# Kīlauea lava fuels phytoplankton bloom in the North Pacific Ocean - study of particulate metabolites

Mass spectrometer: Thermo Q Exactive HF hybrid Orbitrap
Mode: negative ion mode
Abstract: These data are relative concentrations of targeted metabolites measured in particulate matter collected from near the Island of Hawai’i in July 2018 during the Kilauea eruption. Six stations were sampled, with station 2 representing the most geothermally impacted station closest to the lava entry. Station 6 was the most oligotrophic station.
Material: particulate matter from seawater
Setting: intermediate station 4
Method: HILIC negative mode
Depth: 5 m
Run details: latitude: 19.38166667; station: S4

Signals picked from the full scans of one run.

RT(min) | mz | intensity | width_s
5.26 | 239.1132 | 5.9e4 | 19
5.27 | 76.9902 | 9.2e4 | 55
5.29 | 60.8694 | 3.1e5 | 7
5.29 | 148.1124 | 7.8e4 | 12
5.30 | 129.0911 | 7.5e4 | 9
5.32 | 60.9567 | 1.8e5 | 25
5.32 | 156.9958 | 8.8e4 | 8
5.33 | 83.0239 | 3.2e5 | 7
5.33 | 63.9914 | 2.1e5 | 15
5.33 | 109.0397 | 1.2e5 | 11
5.33 | 313.9315 | 1.0e5 | 20
5.37 | 61.0171 | 2.2e5 | 6
5.37 | 72.9919 | 2.1e5 | 54
5.38 | 273.0767 | 2.6e5 | 14
5.40 | 61.0094 | 1.0e5 | 19
5.41 | 152.0379 | 2.2e5 | 12
5.43 | 280.2651 | 1.2e5 | 46
5.44 | 60.8695 | 2.9e5 | 6
5.44 | 203.8687 | 9.7e4 | 13
5.44 | 193.0663 | 7.6e4 | 16
5.44 | 206.1631 | 5.5e4 | 11
5.47 | 60.9567 | 1.8e5 | 21
5.47 | 61.0046 | 9.8e4 | 7
5.47 | 134.0463 | 8.1e4 | 26
5.47 | 141.0297 | 7.5e4 | 7
5.47 | 105.9349 | 7.5e4 | 15
5.49 | 136.0395 | 1.6e5 | 18
5.50 | 98.0237 | 6.3e4 | 11
5.52 | 83.0239 | 3.3e5 | 5
5.52 | 107.0352 | 2.3e5 | 5
5.52 | 61.0270 | 2.0e5 | 67
5.52 | 428.8374 | 1.1e5 | 52
5.52 | 61.0094 | 1.0e5 | 14
5.53 | 125.8990 | 8.5e4 | 19
5.53 | 112.9982 | 6.2e4 | 9
5.53 | 156.9958 | 5.8e4 | 14
5.55 | 79.9562 | 1.3e5 | 30
5.56 | 60.9738 | 1.2e5 | 35
5.56 | 157.9910 | 8.6e4 | 9
5.58 | 138.0188 | 8.3e4 | 12
5.58 | 233.1548 | 7.0e4 | 7
5.58 | 87.0076 | 5.4e4 | 7
5.60 | 268.0715 | 8.7e4 | 20
5.61 | 60.8695 | 3.6e5 | 20
5.61 | 194.0307 | 1.1e5 | 18
5.61 | 381.2037 | 6.8e4 | 10
5.61 | 250.1454 | 6.1e4 | 8
5.61 | 121.0754 | 5.2e4 | 6
5.63 | 377.1428 | 8.6e4 | 20
5.63 | 140.0708 | 4.9e4 | 8
5.64 | 243.1603 | 8.3e4 | 16
5.64 | 214.8325 | 5.1e4 | 7
5.66 | 61.0094 | 1.3e5 | 18
5.66 | 137.0267 | 7.0e4 | 13
5.66 | 170.0817 | 5.2e4 | 9
5.67 | 180.0898 | 1.7e5 | 27
5.67 | 178.0807 | 1.7e5 | 13
5.67 | 60.9783 | 8.7e4 | 11
5.67 | 61.0056 | 8.5e4 | 7
5.69 | 61.0109 | 1.1e5 | 7
5.69 | 148.1124 | 7.0e4 | 22
5.69 | 205.8671 | 7.0e4 | 16
5.70 | 107.0353 | 1.3e5 | 5
5.70 | 109.0397 | 1.1e5 | 27
5.70 | 132.0558 | 1.0e5 | 5
5.70 | 117.0183 | 6.1e4 | 8
5.72 | 180.0937 | 3.4e5 | 25
5.73 | 306.0584 | 1.4e5 | 22
5.73 | 184.0070 | 7.1e4 | 33
5.75 | 390.1761 | 1.7e5 | 17
5.75 | 220.9980 | 1.7e5 | 29
5.75 | 411.0903 | 1.5e5 | 50
5.75 | 166.0173 | 9.7e4 | 22
5.75 | 203.8688 | 7.0e4 | 16
5.77 | 135.0967 | 2.6e5 | 24
5.77 | 279.0393 | 1.7e5 | 22
5.77 | 61.0036 | 1.5e5 | 13
5.77 | 243.0624 | 1.4e5 | 21
5.78 | 61.0359 | 1.7e5 | 33
5.78 | 194.9396 | 9.9e4 | 36
5.81 | 208.9344 | 2.2e5 | 56
5.81 | 103.0390 | 2.2e5 | 86
5.81 | 227.7457 | 1.4e5 | 45
5.81 | 338.9100 | 1.1e5 | 74
5.84 | 293.1767 | 1.8e5 | 13
5.84 | 77.9685 | 1.7e5 | 175
5.84 | 138.0188 | 8.6e4 | 38
5.86 | 173.9569 | 2.4e5 | 113
5.86 | 60.9667 | 1.4e5 | 21
5.86 | 149.0761 | 6.4e4 | 5
5.89 | 61.0099 | 1.1e5 | 13
5.91 | 473.2834 | 1.0e5 | 53
5.92 | 256.2365 | 2.9e5 | 264
5.92 | 428.8373 | 1.0e5 | 32
5.92 | 381.2040 | 6.2e4 | 9
5.92 | 112.9982 | 5.8e4 | 8
5.94 | 214.0811 | 2.2e5 | 8
5.94 | 60.9742 | 9.2e4 | 23
5.94 | 311.1693 | 9.0e4 | 69
5.97 | 132.9834 | 7.6e4 | 12
5.97 | 313.9319 | 6.6e4 | 8
5.99 | 61.0270 | 2.3e5 | 45
5.99 | 61.0038 | 1.4e5 | 22
6.00 | 251.0788 | 1.4e5 | 36
6.02 | 155.9462 | 1.5e5 | 40
6.02 | 238.1088 | 8.3e4 | 19
6.02 | 129.0548 | 5.5e4 | 7
6.03 | 164.0347 | 1.1e5 | 11
6.03 | 125.8991 | 9.1e4 | 49
6.03 | 107.0350 | 8.5e4 | 6
6.05 | 96.9764 | 3.6e5 | 39
6.05 | 61.0170 | 2.3e5 | 18
6.05 | 265.1484 | 1.2e5 | 49
6.06 | 60.9669 | 1.8e5 | 39
6.06 | 310.9026 | 1.3e5 | 41
6.06 | 377.1427 | 9.3e4 | 47
6.08 | 232.9247 | 2.7e5 | 40
6.08 | 164.0711 | 2.5e5 | 26
6.08 | 292.8919 | 1.5e5 | 34
6.08 | 203.8687 | 7.1e4 | 9
6.08 | 239.1131 | 5.3e4 | 5
6.09 | 286.9124 | 8.2e4 | 15
6.11 | 261.1094 | 1.2e5 | 25
6.11 | 137.0266 | 9.3e4 | 28
6.11 | 192.9109 | 7.5e4 | 26
6.11 | 222.9696 | 6.3e4 | 9
6.13 | 156.9433 | 1.2e5 | 58
6.14 | 60.9792 | 1.0e5 | 15
6.14 | 210.9316 | 9.5e4 | 36
6.14 | 325.1848 | 7.4e4 | 16
6.16 | 172.1212 | 8.9e4 | 23
6.17 | 63.9996 | 8.8e4 | 4
6.22 | 61.0361 | 1.5e5 | 7
6.22 | 226.1086 | 6.7e4 | 7
6.25 | 60.9566 | 1.9e5 | 44
6.25 | 203.8687 | 7.1e4 | 6
6.27 | 60.9747 | 9.6e4 | 20
6.28 | 212.8726 | 9.3e4 | 7
6.28 | 199.1700 | 9.0e4 | 18
6.30 | 91.0290 | 8.6e4 | 6
6.30 | 148.1124 | 8.0e4 | 7
6.30 | 87.0076 | 6.8e4 | 7
6.30 | 229.1444 | 5.7e4 | 7
6.30 | 117.0547 | 5.4e4 | 6
6.31 | 306.0690 | 2.4e5 | 18
6.31 | 346.9240 | 2.3e5 | 26
6.31 | 233.1545 | 9.1e4 | 10
6.33 | 256.0862 | 9.4e4 | 53
6.34 | 215.0921 | 7.9e4 | 37
6.36 | 426.8392 | 9.9e4 | 61
6.36 | 112.9982 | 7.2e4 | 15
6.36 | 210.9317 | 6.3e4 | 7
6.39 | 238.1280 | 2.2e5 | 75
6.41 | 96.9760 | 2.7e5 | 13
6.41 | 60.9739 | 1.3e5 | 41
6.41 | 227.7433 | 1.3e5 | 28
6.42 | 78.9657 | 1.7e5 | 165
6.42 | 265.1483 | 9.9e4 | 35
6.45 | 214.0814 | 2.7e5 | 7
6.45 | 169.0169 | 7.4e4 | 18
6.47 | 135.0304 | 3.3e5 | 25
6.48 | 292.8919 | 1.2e5 | 17
6.48 | 152.9705 | 5.6e4 | 14
6.50 | 60.8695 | 2.7e5 | 10
6.50 | 141.0007 | 1.9e5 | 67
6.50 | 137.0267 | 8.4e4 | 21
6.51 | 61.0171 | 2.9e5 | 6
6.51 | 60.9672 | 1.4e5 | 11
6.51 | 124.9904 | 6.3e4 | 9
6.51 | 140.9648 | 4.6e4 | 6
6.54 | 96.9838 | 1.7e5 | 40
6.54 | 238.1088 | 1.0e5 | 13
6.54 | 325.1851 | 8.7e4 | 19
6.54 | 140.0708 | 5.5e4 | 6
6.56 | 473.2840 | 1.0e5 | 13
6.56 | 98.0237 | 7.0e4 | 8
6.58 | 280.2649 | 8.8e4 | 55
6.59 | 96.9762 | 2.8e5 | 10
6.59 | 132.0557 | 2.1e5 | 8
6.59 | 61.0274 | 1.5e5 | 9
6.59 | 120.0557 | 1.1e5 | 9
6.59 | 61.0041 | 9.7e4 | 6
6.59 | 110.0348 | 9.3e4 | 6
6.59 | 123.0554 | 9.0e4 | 9
6.61 | 242.8734 | 9.7e4 | 7
6.61 | 134.8936 | 6.5e4 | 6
6.64 | 109.0397 | 2.1e5 | 13
6.64 | 145.0511 | 1.6e5 | 8
6.64 | 91.0290 | 1.3e5 | 10
6.64 | 92.0243 | 9.7e4 | 8
6.64 | 212.8726 | 6.7e4 | 6
6.65 | 60.8694 | 3.5e5 | 19
6.65 | 199.1699 | 9.4e4 | 36
6.65 | 428.8370 | 5.9e4 | 5
6.67 | 239.1402 | 3.7e5 | 130
6.67 | 61.0095 | 1.2e5 | 48
6.67 | 227.7463 | 1.1e5 | 7
6.68 | 226.0832 | 1.4e5 | 15
6.70 | 125.8990 | 9.9e4 | 17
6.70 | 102.9876 | 7.1e4 | 5
6.71 | 101.0233 | 1.6e5 | 70
6.71 | 84.0079 | 1.1e5 | 12
6.71 | 311.1691 | 6.5e4 | 17
6.73 | 61.0274 | 1.8e5 | 8
6.73 | 338.9099 | 9.8e4 | 41
6.73 | 86.0236 | 5.5e4 | 8
6.74 | 85.0284 | 2.0e5 | 81
6.74 | 250.1452 | 7.4e4 | 12
6.74 | 226.1084 | 6.4e4 | 9
6.74 | 112.9981 | 6.4e4 | 13
6.76 | 140.9855 | 3.1e5 | 22
6.76 | 156.0660 | 5.6e4 | 5
6.77 | 127.8964 | 4.6e4 | 8
6.79 | 161.0450 | 5.5e4 | 6
6.80 | 124.9905 | 7.3e4 | 8
6.82 | 261.1095 | 1.3e5 | 14
6.83 | 61.0359 | 1.3e5 | 26
6.83 | 60.9783 | 7.7e4 | 6
6.83 | 140.0708 | 6.2e4 | 11
6.87 | 169.0169 | 1.1e5 | 19
6.87 | 117.0547 | 7.8e4 | 19
6.88 | 60.8694 | 3.3e5 | 18
6.91 | 61.0017 | 3.0e5 | 8
6.91 | 125.0235 | 1.3e5 | 34
6.91 | 325.1848 | 7.1e4 | 10
6.93 | 311.1693 | 8.1e4 | 5
6.95 | 61.0270 | 1.7e5 | 14
6.95 | 226.1085 | 6.2e4 | 18
6.96 | 235.1213 | 1.0e5 | 42
6.98 | 157.0506 | 1.3e5 | 9
6.98 | 102.9876 | 9.1e4 | 13
6.98 | 122.9747 | 4.6e4 | 6
6.99 | 138.0188 | 1.1e5 | 63
6.99 | 190.9744 | 5.7e4 | 8
7.01 | 87.0076 | 7.3e4 | 16
7.01 | 212.1321 | 6.3e4 | 10
7.01 | 161.0449 | 5.8e4 | 9
7.02 | 195.9054 | 2.2e5 | 30
7.02 | 243.0180 | 8.5e4 | 23
7.02 | 148.1124 | 7.7e4 | 14
7.04 | 129.0911 | 8.5e4 | 38
7.05 | 60.9565 | 1.7e5 | 18
7.05 | 311.1693 | 7.4e4 | 13
7.07 | 242.8733 | 7.4e4 | 20
7.07 | 117.0183 | 5.0e4 | 8
7.08 | 83.0239 | 2.7e5 | 6
7.08 | 109.0397 | 2.3e5 | 5
7.08 | 125.8990 | 1.5e5 | 27
7.08 | 174.9541 | 1.4e5 | 42
7.08 | 250.1451 | 9.4e4 | 11
7.08 | 192.9109 | 8.0e4 | 21
7.08 | 60.9736 | 7.8e4 | 7
7.08 | 212.8725 | 6.8e4 | 36
7.10 | 214.0801 | 3.1e5 | 121
7.10 | 232.9247 | 2.4e5 | 16
7.10 | 234.8722 | 1.2e5 | 97
7.10 | 156.9433 | 1.1e5 | 42
7.10 | 107.9331 | 5.9e4 | 8
7.12 | 272.8837 | 1.4e5 | 17
7.12 | 428.8376 | 1.0e5 | 20
7.13 | 130.0864 | 3.2e5 | 18
7.13 | 152.0015 | 2.8e5 | 32
7.13 | 210.9315 | 1.1e5 | 18
7.13 | 236.8706 | 7.0e4 | 37
7.13 | 239.8711 | 6.9e4 | 23
7.15 | 117.9276 | 2.4e5 | 38
7.16 | 212.9375 | 1.0e5 | 72
7.16 | 242.1035 | 6.1e4 | 22
7.18 | 229.1443 | 1.6e5 | 9
7.18 | 91.0290 | 1.0e5 | 9
7.19 | 60.8694 | 2.8e5 | 5
7.19 | 238.8700 | 1.4e5 | 30
7.19 | 411.0904 | 1.1e5 | 5
7.19 | 61.0367 | 8.5e4 | 19
7.21 | 150.9373 | 5.6e4 | 10
7.22 | 135.9442 | 2.9e5 | 283
7.22 | 562.8743 | 2.4e5 | 7
7.22 | 98.0236 | 9.4e4 | 44
7.22 | 273.8913 | 8.3e4 | 10
7.24 | 96.9590 | 2.5e5 | 144
7.25 | 61.9981 | 1.2e5 | 5
7.25 | 118.9258 | 7.2e4 | 15
7.27 | 237.8714 | 9.9e4 | 93
7.27 | 325.1849 | 7.0e4 | 18
7.28 | 60.8694 | 3.1e5 | 14
7.28 | 256.0863 | 1.5e5 | 40
7.30 | 240.8708 | 1.7e5 | 37
7.30 | 71.0126 | 1.1e5 | 9
7.30 | 112.9982 | 8.3e4 | 24
7.31 | 107.0353 | 2.6e5 | 6
7.31 | 60.9669 | 1.1e5 | 5
7.31 | 233.1546 | 7.8e4 | 9
7.31 | 87.0076 | 7.7e4 | 26
7.33 | 136.9359 | 7.0e4 | 8
7.35 | 215.1286 | 2.3e5 | 10
7.35 | 426.8391 | 9.3e4 | 16
7.36 | 135.0292 | 8.8e4 | 12
7.36 | 411.0905 | 8.5e4 | 10
7.36 | 156.9957 | 7.2e4 | 13
7.38 | 102.9876 | 1.5e5 | 24
7.38 | 180.0522 | 1.1e5 | 28
7.38 | 60.9786 | 8.6e4 | 6
7.38 | 250.1452 | 7.6e4 | 4
7.39 | 161.0448 | 1.9e5 | 16
7.39 | 428.8372 | 7.5e4 | 27
7.39 | 117.0183 | 6.4e4 | 10
7.41 | 102.0549 | 1.5e5 | 27
7.41 | 135.0112 | 1.0e5 | 11
7.41 | 190.9746 | 9.5e4 | 10
7.41 | 159.0656 | 5.4e4 | 5
7.41 | 239.1131 | 4.9e4 | 7
7.42 | 205.8672 | 5.3e4 | 5
7.44 | 147.0292 | 8.4e4 | 11
7.44 | 118.0499 | 7.4e4 | 8
7.45 | 160.0608 | 3.2e5 | 6
7.45 | 107.0352 | 1.8e5 | 7
7.45 | 164.0346 | 1.4e5 | 28
7.45 | 159.0768 | 1.2e5 | 17
7.45 | 338.9099 | 7.3e4 | 7
7.45 | 328.9062 | 7.0e4 | 16
7.45 | 156.0659 | 6.6e4 | 12
7.45 | 212.8726 | 6.4e4 | 7
7.47 | 131.0834 | 2.9e5 | 13
7.47 | 178.0715 | 2.6e5 | 18
7.48 | 126.9964 | 3.5e5 | 3
7.48 | 109.0397 | 1.8e5 | 5
7.48 | 140.0708 | 7.6e4 | 21
7.51 | 215.0560 | 1.4e5 | 12
7.53 | 61.0097 | 1.2e5 | 30
7.53 | 227.7445 | 1.0e5 | 11
7.53 | 133.9842 | 9.2e4 | 38
7.53 | 212.8343 | 5.9e4 | 13
7.54 | 164.9707 | 1.0e5 | 12
7.56 | 95.9830 | 2.5e5 | 13
7.57 | 125.9898 | 1.9e5 | 11
7.57 | 128.9929 | 1.2e5 | 16
7.61 | 298.9570 | 3.3e5 | 14
7.61 | 108.9865 | 7.9e4 | 7
7.62 | 61.0270 | 2.1e5 | 23
7.64 | 122.9748 | 1.1e5 | 33
7.65 | 151.0618 | 2.3e5 | 27
7.65 | 91.0209 | 2.2e5 | 40
7.65 | 266.0898 | 1.4e5 | 12
7.67 | 107.9331 | 7.3e4 | 9
7.68 | 138.0188 | 9.7e4 | 43
7.68 | 426.8390 | 9.6e4 | 11
7.70 | 60.9756 | 1.0e5 | 12
7.70 | 135.0303 | 1.0e5 | 20
7.71 | 140.0707 | 6.8e4 | 5
7.73 | 235.9537 | 9.2e4 | 6
7.74 | 133.9842 | 1.4e5 | 56
7.74 | 232.9246 | 1.2e5 | 8
7.74 | 283.6294 | 9.6e4 | 106
7.74 | 227.2013 | 7.6e4 | 10
7.76 | 60.9474 | 2.5e5 | 32
7.76 | 60.9664 | 2.4e5 | 16
7.76 | 60.9673 | 2.1e5 | 13
7.76 | 157.0111 | 6.4e4 | 6
7.78 | 99.9247 | 1.7e5 | 72
7.78 | 236.8706 | 9.6e4 | 8
7.78 | 199.1698 | 9.3e4 | 15
7.78 | 164.0346 | 8.9e4 | 10
7.79 | 134.9597 | 3.1e5 | 96
7.79 | 109.0049 | 2.5e5 | 8
7.79 | 272.8837 | 1.1e5 | 40
7.81 | 60.9788 | 1.1e5 | 7
7.81 | 117.0911 | 6.4e4 | 8
7.81 | 127.8964 | 6.1e4 | 13
7.82 | 174.9541 | 1.2e5 | 50
7.84 | 195.9055 | 2.1e5 | 37
7.84 | 125.8991 | 1.8e5 | 41
7.84 | 61.0062 | 1.2e5 | 19
7.84 | 376.9346 | 1.1e5 | 34
7.84 | 311.1691 | 8.4e4 | 20
7.84 | 325.1845 | 7.6e4 | 7
7.85 | 214.0816 | 2.9e5 | 7
7.85 | 228.0701 | 8.6e4 | 6
7.85 | 148.1124 | 7.2e4 | 9
7.87 | 155.0012 | 1.5e5 | 13
7.87 | 227.7449 | 1.2e5 | 9
7.87 | 60.9735 | 1.1e5 | 5
7.87 | 237.8714 | 8.1e4 | 19
7.88 | 105.9349 | 1.8e5 | 54
7.88 | 206.9523 | 1.0e5 | 17
7.90 | 61.0271 | 2.2e5 | 31
7.91 | 214.0801 | 3.2e5 | 49
7.91 | 267.0740 | 3.1e5 | 19
7.93 | 265.1485 | 1.2e5 | 8
7.94 | 61.0095 | 1.2e5 | 16
7.94 | 234.8722 | 9.7e4 | 8
7.94 | 152.9704 | 7.2e4 | 32
7.96 | 101.0233 | 9.0e4 | 16
7.98 | 203.0824 | 1.3e5 | 16
7.98 | 60.9744 | 9.8e4 | 6
7.99 | 428.8370 | 1.1e5 | 5
7.99 | 84.0079 | 1.0e5 | 32
7.99 | 155.9996 | 1.0e5 | 39
7.99 | 140.9647 | 8.6e4 | 46
7.99 | 214.8322 | 6.2e4 | 9
8.01 | 60.8695 | 3.6e5 | 12
